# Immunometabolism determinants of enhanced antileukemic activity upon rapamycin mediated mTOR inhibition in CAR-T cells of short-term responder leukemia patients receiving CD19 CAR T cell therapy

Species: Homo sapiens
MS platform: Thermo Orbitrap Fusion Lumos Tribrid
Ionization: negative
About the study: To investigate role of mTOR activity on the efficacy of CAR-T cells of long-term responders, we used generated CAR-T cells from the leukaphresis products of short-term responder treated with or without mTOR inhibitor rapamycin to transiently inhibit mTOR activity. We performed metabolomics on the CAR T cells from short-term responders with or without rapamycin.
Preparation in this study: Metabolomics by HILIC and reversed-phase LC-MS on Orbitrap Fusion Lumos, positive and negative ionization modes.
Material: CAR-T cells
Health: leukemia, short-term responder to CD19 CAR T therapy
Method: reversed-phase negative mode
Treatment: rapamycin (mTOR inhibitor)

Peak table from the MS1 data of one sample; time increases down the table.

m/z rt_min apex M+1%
309.8797 1.89 9.4e4 -
363.8694 1.89 7.9e4 -
271.0572 1.89 7.8e4 -
478.9224 1.90 5.5e5 8
303.9136 1.90 3.8e5 -
828.7659 1.90 2.5e5 18
692.7908 1.90 2.0e5 19
565.8345 1.90 1.6e5 20
410.9351 1.90 1.4e5 -
505.8798 1.90 1.3e5 -
170.9443 1.90 1.1e5 -
238.8583 1.90 1.0e5 -
697.9245 1.90 7.7e4 -
760.7788 1.90 7.6e4 -
643.8511 1.91 7.2e5 13
575.8633 1.91 5.2e5 13
674.8487 1.91 3.3e5 18
333.8774 1.91 2.8e5 -
343.9062 1.91 2.8e5 -
382.9402 1.91 2.6e5 -
355.8376 1.91 2.6e5 -
112.9770 1.91 2.3e5 -
275.9185 1.91 2.3e5 -
396.8912 1.91 2.3e5 -
683.8432 1.91 1.8e5 -
333.8386 1.91 1.6e5 -
349.8481 1.91 1.5e5 -
498.9159 1.91 1.5e5 21
547.8683 1.91 1.4e5 -
514.8932 1.91 1.3e5 -
288.1202 1.91 1.3e5 -
232.9445 1.91 1.1e5 -
536.8790 1.91 1.0e5 -
409.8982 1.91 9.7e4 -
711.8384 1.91 9.6e4 -
537.8778 1.91 9.4e4 -
313.8956 1.91 9.0e4 -
427.8642 1.91 8.7e4 -
400.9040 1.91 8.6e4 -
541.8701 1.91 7.2e4 -
277.8212 1.92 7.0e5 5
520.9103 1.92 5.0e5 -
309.9012 1.92 4.6e5 -
361.8724 1.92 2.5e5 -
362.9409 1.92 2.3e5 18
378.9184 1.92 1.8e5 -
266.9238 1.92 1.3e5 -
532.8661 1.92 1.3e5 -
505.8969 1.92 1.3e5 -
369.9217 1.92 1.3e5 -
656.8863 1.92 1.2e5 -
335.8357 1.92 1.1e5 -
335.8742 1.92 9.8e4 -
401.9027 1.92 9.3e4 -
519.9118 1.92 8.5e4 -
405.8947 1.92 7.9e4 -
329.8387 1.92 7.6e4 -
283.8560 1.95 3.1e5 -
285.8530 1.95 2.3e5 -
271.8318 1.95 1.6e5 -
233.8820 1.96 8.0e4 -
264.0102 1.98 2.1e5 -
376.9991 1.98 1.6e5 -
408.9329 1.98 9.5e4 -
330.9166 1.98 7.2e4 -
366.8932 1.99 2.0e5 -
340.9454 1.99 1.9e5 -
217.9313 1.99 1.6e5 -
346.0696 1.99 1.3e5 -
398.9810 1.99 1.2e5 40
368.8903 1.99 1.1e5 -
281.9735 1.99 7.7e4 -
350.8854 1.99 7.6e4 -
272.9578 2.00 7.1e5 5
227.9604 2.00 4.1e5 7
247.9942 2.00 3.9e5 -
252.9003 2.00 3.6e5 -
262.9290 2.00 3.1e5 -
267.9531 2.00 2.8e5 13
226.0123 2.00 2.7e5 -
309.9896 2.00 2.5e5 -
254.8973 2.00 2.2e5 -
235.9680 2.00 1.6e5 -
345.9664 2.00 1.4e5 24
348.8882 2.00 1.3e5 -
257.0779 2.00 1.2e5 -
257.9932 2.00 1.1e5 -
389.8856 2.00 9.9e4 -
228.9680 2.00 8.1e4 -
244.9629 2.00 7.8e4 -
292.8711 2.01 3.6e5 -
118.9268 2.01 1.5e5 -
264.9261 2.01 1.1e5 -
298.9059 2.01 9.5e4 -
246.9346 2.01 9.4e4 -
322.9404 2.01 9.2e4 -
377.9771 2.01 8.7e4 34
337.0184 2.01 8.6e4 -
129.0323 2.01 7.9e4 -
331.0914 2.02 8.9e4 -
